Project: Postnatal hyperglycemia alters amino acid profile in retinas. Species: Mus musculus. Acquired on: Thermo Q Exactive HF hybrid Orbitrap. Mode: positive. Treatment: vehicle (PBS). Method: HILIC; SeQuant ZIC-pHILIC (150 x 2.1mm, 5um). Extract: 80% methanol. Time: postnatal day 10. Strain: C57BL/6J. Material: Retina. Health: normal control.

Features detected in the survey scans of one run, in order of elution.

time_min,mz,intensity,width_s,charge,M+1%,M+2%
4.97,128.0819,4.3e4,5,-,-,-
4.97,193.1082,4.2e4,25,-,-,-
4.97,151.0971,4.1e4,8,-,-,-
4.97,117.0662,3.2e4,7,-,-,-
4.97,138.0661,3.2e4,7,-,-,-
4.99,246.1008,5.7e4,19,-,-,-
5.04,234.1333,7.6e4,38,-,-,-
5.04,144.9275,4.9e4,57,-,-,-
5.06,147.0764,6.9e4,23,-,-,-
5.06,252.1087,3.9e4,29,-,-,-
5.08,87.0559,4.9e4,18,-,-,-
5.15,139.0502,1.9e5,24,-,-,-
5.15,230.0601,7.4e4,26,-,-,-
5.15,120.0559,4.8e4,18,-,-,-
5.17,134.0812,1.7e5,18,-,-,-
5.17,192.0687,1.3e5,28,1,7,-
5.17,121.0399,9.0e4,21,-,-,-
5.17,271.0744,5.1e4,25,-,-,-
5.17,217.0639,4.9e4,36,-,-,-
5.17,106.0867,4.6e4,21,-,-,-
5.22,244.1541,7.4e4,32,1,13,-
5.24,150.0341,5.4e4,25,-,-,-
5.24,81.0342,3.5e4,21,-,-,-
5.27,273.0454,1.3e5,20,1,9,-
5.27,204.1228,9.5e4,30,1,10,-
5.27,218.0843,8.0e4,27,1,11,-
5.27,251.0635,8.0e4,20,-,-,-
5.27,154.0610,6.2e4,28,-,-,-
5.27,142.0863,5.6e4,57,-,-,-
5.27,139.0866,4.9e4,21,-,-,-
5.27,117.0549,4.5e4,18,-,-,-
5.29,286.1030,1.2e5,21,-,-,-
5.29,160.1331,6.1e4,27,-,-,-
5.29,308.0849,5.7e4,21,1,17,-
5.29,229.0818,5.5e4,20,-,-,-
5.29,462.1515,4.4e4,20,-,-,-
5.29,99.0446,3.6e4,21,-,-,-
5.32,102.0555,1.4e5,17,-,-,-
5.34,294.2538,3.4e4,48,-,-,-
5.37,183.1015,8.8e4,30,1,9,-
5.37,124.0395,4.5e4,25,-,-,-
5.39,219.0796,1.1e5,28,1,17,-
5.39,229.1545,1.1e5,39,-,-,-
5.39,168.0655,7.3e4,19,-,-,-
5.39,113.0713,4.7e4,33,-,-,-
5.39,209.1018,4.4e4,28,-,-,-
5.39,156.1382,4.0e4,28,-,-,-
5.39,204.0323,3.9e4,23,-,-,-
5.41,241.1044,6.5e4,23,-,-,-
5.46,206.0810,4.2e4,18,-,-,-
5.48,75.0560,4.5e4,15,-,-,-
5.51,116.0709,4.1e5,19,1,4,-
5.51,211.9962,2.9e5,17,-,-,-
5.51,242.2224,9.2e4,60,-,-,-
5.51,304.9152,5.0e4,71,-,-,-
5.51,401.0032,4.9e4,15,-,-,-
5.51,379.0212,3.6e4,15,-,-,-
5.51,241.0927,3.5e4,18,-,-,-
5.51,423.0838,3.1e4,21,-,-,-
5.53,240.1016,1.5e5,22,-,-,-
5.53,251.9885,9.8e4,21,-,-,-
5.53,151.0614,8.4e4,22,-,-,-
5.53,283.1033,8.3e4,23,1,17,-
5.53,312.1297,6.3e4,22,-,-,-
5.53,189.1232,5.1e4,27,-,-,-
5.53,226.1283,3.3e4,19,-,-,-
5.55,232.2171,1.2e5,10,-,-,-
5.55,254.1019,1.1e5,23,1,15,-
5.55,253.0224,5.4e4,16,-,-,-
5.57,156.9983,3.3e5,14,1,3,-
5.57,225.9478,1.6e5,63,-,-,-
5.57,85.0290,6.6e4,31,-,-,-
5.57,324.0232,6.2e4,13,-,-,-
5.60,198.0247,7.5e4,14,-,-,-
5.60,170.0810,4.7e4,30,-,-,-
5.62,173.0808,5.9e4,24,-,-,-
5.64,224.0915,2.2e5,23,1,11,-
5.64,117.0661,7.5e4,21,-,-,-
5.66,128.0707,1.8e5,32,-,-,-
5.66,234.1580,7.9e4,24,-,-,-
5.68,206.0843,7.1e4,25,-,-,-
5.68,234.1610,5.6e4,24,-,-,-
5.68,162.9843,4.8e4,69,-,-,-
5.68,136.0755,4.8e4,20,-,-,-
5.68,174.1124,3.8e4,30,-,-,-
5.70,100.0398,6.1e4,21,-,-,-
5.70,252.2434,4.1e4,32,-,-,-
5.70,257.1490,3.5e4,102,-,-,-
5.72,232.0896,1.3e5,8,-,-,-
5.72,156.1018,3.6e4,28,-,-,-
5.72,267.7877,3.4e4,10,-,-,-
5.75,268.1856,4.2e5,13,1,30,-
5.75,269.0280,1.1e5,17,-,-,-
5.75,504.1866,5.7e4,13,-,-,-
5.75,222.7846,4.2e4,20,-,-,-
5.75,135.0878,3.8e4,28,-,-,-
5.75,182.0601,3.7e4,22,-,-,-
5.75,481.1870,3.3e4,25,-,-,-
5.77,225.9477,1.4e5,5,-,-,-
5.77,371.0810,1.2e5,25,-,-,-
5.77,267.8634,1.1e5,21,-,-,-
5.77,269.1851,1.1e5,12,-,-,-
5.77,267.9435,8.0e4,9,-,-,-
5.77,269.3218,5.0e4,17,-,-,-
5.77,876.3185,4.9e4,17,-,-,-
5.77,67.1507,3.7e4,10,-,-,-
5.79,283.9546,5.2e4,22,-,-,-
5.79,160.0425,4.9e4,27,-,-,-
5.79,266.8931,4.7e4,17,-,-,-
5.79,450.0548,3.9e4,24,-,-,-
5.79,271.5978,3.6e4,13,-,-,-
5.79,83.0745,3.6e4,53,-,-,-
5.81,294.0999,2.1e5,21,1,15,-
5.81,119.0355,8.4e4,19,-,-,-
5.81,266.9014,5.5e4,21,-,-,-
5.81,217.9833,4.8e4,24,-,-,-
5.81,312.0675,3.7e4,16,-,-,-
5.81,219.1338,3.6e4,20,-,-,-
5.81,275.1591,3.5e4,26,-,-,-
5.81,177.0881,3.4e4,33,-,-,-
5.81,346.0810,3.3e4,28,-,-,-
5.84,290.0855,3.1e5,20,1,13,-
5.84,237.0900,1.7e5,24,-,-,-
5.84,272.0966,1.5e5,13,2,25,-
5.84,268.3413,1.1e5,16,-,-,-
5.84,172.1523,7.0e4,29,-,-,-
5.84,293.1034,6.6e4,20,-,-,-
5.84,269.3138,5.3e4,24,-,-,-
5.84,230.0843,5.2e4,17,-,-,-
5.84,160.0616,5.0e4,19,-,-,-
5.84,268.4199,5.0e4,19,-,-,-
5.84,267.7855,4.9e4,13,-,-,-
5.86,134.0546,3.4e5,5,-,-,-
5.86,177.9907,2.5e5,19,-,-,-
5.86,103.9556,4.1e4,32,-,-,-
5.86,239.1749,3.8e4,20,-,-,-
5.86,268.6343,3.5e4,8,-,-,-
5.86,305.9227,3.3e4,42,-,-,-
5.88,137.0587,1.5e5,37,1,13,-
5.90,100.0220,2.0e5,21,-,-,-
5.90,277.1836,1.6e5,24,-,-,-
5.90,199.9726,1.4e5,25,-,-,-
5.90,206.0479,7.3e4,20,-,-,-
5.90,179.0604,7.1e4,16,-,-,-
5.90,303.9247,7.0e4,80,-,-,-
5.90,194.0843,6.5e4,94,-,-,-
5.90,373.0810,5.9e4,25,-,-,-
5.90,222.7864,5.8e4,20,-,-,-
5.90,390.0879,5.1e4,19,-,-,-
5.90,304.9152,4.8e4,17,-,-,-
5.90,177.0491,4.7e4,16,-,-,-
5.90,389.0782,4.5e4,20,-,-,-
5.90,272.5982,4.0e4,8,-,-,-
5.90,97.0401,3.9e4,19,-,-,-
5.90,235.0120,3.9e4,21,-,-,-
5.92,91.0258,3.3e5,21,-,-,-
5.92,185.1105,2.1e5,28,-,-,-
5.92,140.0297,8.5e4,18,-,-,-
5.92,137.0307,5.5e4,13,-,-,-
5.95,133.9997,3.2e5,5,1,5,5
5.95,220.1780,1.2e5,7,-,-,-
5.95,192.0145,6.5e4,28,-,-,-
5.97,332.9923,8.5e4,19,-,-,-
5.97,133.9422,4.1e4,16,-,-,-
5.99,135.0264,2.2e5,21,-,-,-
5.99,209.0411,2.2e5,25,1,8,-
5.99,234.9821,5.1e4,26,-,-,-
5.99,212.1500,4.7e4,60,-,-,-
5.99,106.0325,4.3e4,17,-,-,-
5.99,133.9707,3.8e4,19,-,-,-
5.99,133.9431,3.2e4,12,-,-,-
6.01,89.0255,1.9e5,20,-,-,-
6.01,135.0241,9.7e4,20,-,-,-
6.01,88.0070,8.3e4,17,-,-,-
6.01,221.1148,7.6e4,9,-,-,-
6.01,137.0260,6.2e4,14,-,-,-
6.01,180.1017,6.2e4,22,-,-,-
6.01,129.0482,4.8e4,16,-,-,-
6.01,876.5179,3.6e4,9,-,-,-
6.01,83.0471,3.4e4,22,-,-,-
6.03,133.9995,3.6e5,6,-,-,-
6.03,268.1849,3.5e5,4,-,-,-
6.03,90.0179,2.8e5,21,-,-,-
6.03,258.1080,1.2e5,19,-,-,-
6.03,257.1131,8.9e4,21,-,-,-
6.03,88.0075,7.8e4,18,-,-,-
6.03,222.1244,6.1e4,20,-,-,-
6.03,81.0454,5.5e4,225,-,-,-
6.03,89.0215,5.3e4,18,-,-,-
6.03,132.1020,5.1e4,129,-,-,-
6.03,212.0385,4.7e4,26,-,-,-
6.03,200.1390,4.6e4,34,-,-,-
6.05,316.1499,4.0e4,17,-,-,-
6.05,244.1903,3.2e4,91,-,-,-
6.08,134.0555,2.7e5,8,-,-,-
6.08,184.0967,1.6e5,10,-,-,-
6.08,314.0912,8.3e4,19,-,-,-
6.08,311.1265,7.3e4,24,-,-,-
6.10,264.0816,2.0e5,19,1,10,-
6.10,136.0904,9.1e4,16,-,-,-
6.10,238.1071,5.4e4,26,-,-,-
6.10,274.1642,4.8e4,25,-,-,-
6.12,258.0736,1.1e5,18,-,-,-
6.12,124.0395,4.1e4,21,-,-,-
6.12,97.9919,3.7e4,51,-,-,-
6.12,242.1676,3.4e4,17,-,-,-
6.14,220.0577,2.3e5,14,-,-,-
6.14,461.2102,9.7e4,18,-,-,-
6.14,136.0325,7.5e4,31,-,-,-
6.14,242.0307,3.3e4,22,-,-,-
6.16,184.0967,1.4e5,11,-,-,-
6.16,246.1140,1.0e5,18,-,-,-
6.16,453.1875,5.2e4,19,-,-,-
6.16,355.1720,3.8e4,14,-,-,-
6.18,220.0599,2.0e5,7,1,10,-
6.18,324.0912,8.7e4,19,-,-,-
6.21,160.0967,2.2e5,24,-,-,-
6.21,293.0739,1.5e5,17,1,14,-
6.21,140.0535,5.9e4,18,-,-,-
6.21,234.9175,3.2e4,21,-,-,-
6.23,271.0919,3.9e5,21,-,-,-
6.23,126.0663,2.8e5,20,-,-,-
6.23,158.1175,2.3e5,20,1,7,-
6.23,310.1757,6.7e4,24,1,16,-
6.23,168.9459,5.8e4,15,-,-,-
6.25,114.0914,2.1e5,7,-,-,-
6.25,304.9152,4.7e4,25,-,-,-
6.25,298.1079,4.0e4,26,-,-,-
6.27,225.9477,1.3e5,39,-,-,-
6.27,114.0553,3.8e4,11,-,-,-
6.29,74.0607,1.6e5,12,-,-,-
6.32,178.0531,3.7e5,21,1,6,3
6.32,114.0441,1.5e5,8,-,-,-
6.32,275.0745,1.2e5,21,1,14,-
6.34,127.0728,1.4e5,47,-,-,-
6.34,253.0927,5.1e4,17,-,-,-
6.34,168.9249,3.3e4,11,-,-,-
6.36,128.9327,1.1e5,11,-,-,-
6.36,169.9590,4.9e4,13,-,-,-
6.36,166.0332,3.3e4,14,-,-,-
6.36,130.9298,3.3e4,13,-,-,-
6.39,90.0556,3.8e5,20,-,-,-
6.39,136.0482,1.9e5,20,-,-,-
6.39,211.9962,1.4e5,21,-,-,-
6.39,234.8756,9.5e4,13,-,-,-
6.39,340.0201,6.7e4,15,-,-,-
6.39,279.1305,5.9e4,13,-,-,-
6.39,236.8727,5.3e4,13,-,-,-
6.39,186.0758,5.1e4,22,-,-,-
6.39,317.9393,4.8e4,14,-,-,-
6.39,187.1439,3.9e4,14,-,-,-
6.39,226.0682,3.6e4,19,-,-,-
6.41,168.0323,1.5e5,17,-,-,-
6.41,190.0142,1.1e5,15,-,-,-
6.41,126.0221,1.0e5,17,-,-,-
6.41,193.0640,4.8e4,15,-,-,-
6.41,138.0549,4.2e4,24,-,-,-
6.41,154.0474,3.2e4,17,-,-,-
6.43,114.0881,3.2e5,7,-,-,-
6.43,115.0635,3.1e5,15,1,5,-
6.43,171.0763,1.2e5,25,-,-,-
6.43,370.1541,5.3e4,22,-,-,-
6.43,167.0693,3.3e4,21,-,-,-
6.46,200.0915,7.2e4,21,-,-,-
6.46,192.0863,3.8e4,20,-,-,-
6.48,227.1248,1.4e5,14,-,-,-
6.48,218.1982,7.9e4,13,-,-,-
6.48,240.0838,5.0e4,17,-,-,-
6.51,373.0018,2.3e5,13,-,-,-
6.51,374.9989,7.2e4,13,-,-,-
6.51,325.1536,4.4e4,18,-,-,-
6.51,434.0838,3.5e4,11,-,-,-
6.51,144.1019,3.4e4,18,-,-,-
6.53,114.0888,3.6e5,7,-,-,-
6.53,456.0657,2.6e5,10,1,14,-
6.53,129.1047,2.2e5,4,-,-,-
6.53,206.0479,1.3e5,22,1,11,-
6.53,617.0720,1.1e5,10,1,20,33
6.53,198.0428,7.2e4,17,-,-,-
6.53,261.1206,6.2e4,26,-,-,-
6.53,166.1241,5.5e4,6,-,-,-
6.53,189.1231,4.6e4,25,-,-,-
6.53,251.1021,3.8e4,18,-,-,-
6.53,315.1581,3.5e4,18,-,-,-
6.55,114.0443,3.5e5,17,-,-,-
6.55,289.0402,2.5e5,21,1,11,-
6.55,86.0607,2.2e5,23,-,-,-
6.55,193.0945,1.9e5,18,-,-,-
6.55,326.1454,1.9e5,20,-,-,-
6.55,188.0374,1.2e5,19,-,-,-
6.55,295.0356,1.0e5,18,-,-,-
6.55,226.0818,9.1e4,16,-,-,-
6.55,85.0291,6.2e4,20,-,-,-
6.55,242.0064,4.1e4,13,-,-,-
6.55,366.0766,3.4e4,16,-,-,-
6.55,283.1397,3.4e4,16,-,-,-
6.55,380.1173,3.3e4,13,-,-,-
6.58,95.0609,2.5e5,22,-,-,-
6.58,256.0269,2.1e5,17,1,12,-
6.58,273.0535,1.9e5,18,1,13,-
6.58,114.0882,1.6e5,12,-,-,-
6.58,194.0843,1.5e5,40,1,19,-
6.58,371.0321,1.3e5,15,-,-,-
6.58,105.0427,1.2e5,123,-,-,-
6.58,250.0505,1.2e5,19,-,-,-
6.58,218.0799,1.1e5,19,-,-,-
6.58,212.0386,1.0e5,23,-,-,-
6.58,413.1235,1.0e5,23,1,13,-
6.58,113.0130,5.2e4,14,-,-,-
6.58,561.0870,5.2e4,10,-,-,-
6.58,468.0657,4.6e4,13,-,-,-
6.58,241.0863,4.2e4,18,-,-,-
6.58,339.3447,3.9e4,136,-,-,-
6.58,370.0358,3.8e4,15,-,-,-
6.58,595.1107,3.6e4,13,-,-,-
6.58,566.1720,3.3e4,11,-,-,-
6.60,180.0323,4.0e5,15,-,-,-
6.60,214.0906,4.0e5,29,1,9,-
6.60,478.1465,3.5e5,16,-,-,-
6.60,533.1102,2.3e5,17,1,23,-
6.60,181.0526,2.0e5,17,-,-,-
6.60,322.1021,1.2e5,15,-,-,-
6.60,489.1461,1.1e5,13,1,18,-
6.60,158.0811,1.1e5,22,-,-,-
6.60,486.0764,9.8e4,12,-,-,-
6.60,96.0086,6.2e4,15,-,-,-
6.60,317.0175,5.4e4,17,-,-,-
6.60,777.1801,4.7e4,15,-,-,-
6.60,349.0501,3.4e4,16,-,-,-
6.60,319.1940,3.3e4,18,-,-,-
6.60,113.0579,3.2e4,13,-,-,-
6.63,298.1142,3.4e5,21,1,15,-
6.63,182.0301,1.3e5,13,-,-,-
6.63,154.0610,1.1e5,15,-,-,-
6.63,213.0942,4.4e4,24,-,-,-
6.65,300.1203,2.0e5,17,1,13,-
6.65,519.1138,9.0e4,15,-,-,-
6.65,240.1420,4.2e4,129,-,-,-
6.65,70.0658,3.6e4,15,-,-,-
6.65,204.0865,3.3e4,14,-,-,-
6.68,158.1174,3.7e5,18,1,10,-
6.68,511.1282,2.6e5,15,1,19,-
6.68,318.1906,2.0e5,21,-,-,-
6.68,174.0759,1.0e5,21,-,-,-
6.68,479.1502,6.4e4,15,-,-,-
6.68,320.0961,4.7e4,15,-,-,-
6.68,308.0849,4.3e4,18,-,-,-
6.68,755.1977,3.6e4,11,-,-,-
6.71,205.0639,2.0e5,18,-,-,-
6.71,377.1737,1.1e5,15,-,-,-
6.71,214.0641,1.1e5,14,-,-,-
6.71,410.1555,1.0e5,12,-,-,-
6.71,212.1496,1.0e5,15,-,-,-
6.71,250.1042,7.9e4,12,-,-,-
6.71,192.0685,7.1e4,15,-,-,-
6.71,244.0632,6.6e4,15,-,-,-
6.71,245.1492,4.7e4,37,-,-,-
6.71,113.0564,4.3e4,17,-,-,-
6.71,72.0451,4.0e4,12,-,-,-
6.71,119.0688,4.0e4,6,-,-,-
6.71,237.0868,3.2e4,8,-,-,-
6.73,207.1125,2.9e5,18,-,-,-
6.73,276.1801,2.9e5,20,-,-,-
6.73,144.0808,2.8e5,20,-,-,-
6.73,131.0491,2.6e5,19,-,-,-
6.73,120.0569,2.0e5,11,-,-,-
6.73,454.1194,1.9e5,12,1,20,-
6.73,330.0593,1.5e5,17,-,-,-
6.73,215.1388,1.3e5,36,-,-,-
6.73,91.0548,8.6e4,19,-,-,-
6.73,148.0393,8.5e4,20,-,-,-
6.73,449.0095,7.6e4,18,-,-,-
6.73,210.0499,7.5e4,19,-,-,-
6.73,331.1646,6.3e4,13,-,-,-
6.73,404.2176,3.9e4,12,-,-,-
6.73,479.0516,3.8e4,18,-,-,-
6.73,252.0896,3.6e4,11,-,-,-
6.76,149.0597,2.4e5,18,-,-,-
6.76,251.1247,1.8e5,12,-,-,-
6.76,176.0705,1.8e5,12,-,-,-
6.76,149.0231,1.7e5,22,-,-,-
6.76,403.0970,1.4e5,11,-,-,-
6.76,124.0855,7.5e4,16,-,-,-
6.76,419.3152,5.6e4,69,-,-,-
6.76,129.0779,4.3e4,18,-,-,-
6.76,121.0780,3.9e4,17,-,-,-
6.76,352.1231,3.7e4,24,-,-,-
6.78,118.0654,3.7e5,19,-,-,-
6.78,111.0815,3.0e5,16,-,-,-
6.78,136.9871,2.2e5,7,-,-,-
6.78,107.0495,2.0e5,15,-,-,-
6.78,167.0833,1.7e5,19,-,-,-
6.78,231.1700,9.1e4,17,-,-,-
6.78,148.0754,7.1e4,13,-,-,-
6.78,175.1162,6.7e4,15,-,-,-
6.78,331.1284,6.6e4,14,-,-,-
6.78,178.1175,6.5e4,18,-,-,-
6.78,212.0393,6.1e4,33,-,-,-
6.78,464.1468,5.2e4,11,-,-,-
6.78,186.9354,4.7e4,27,-,-,-
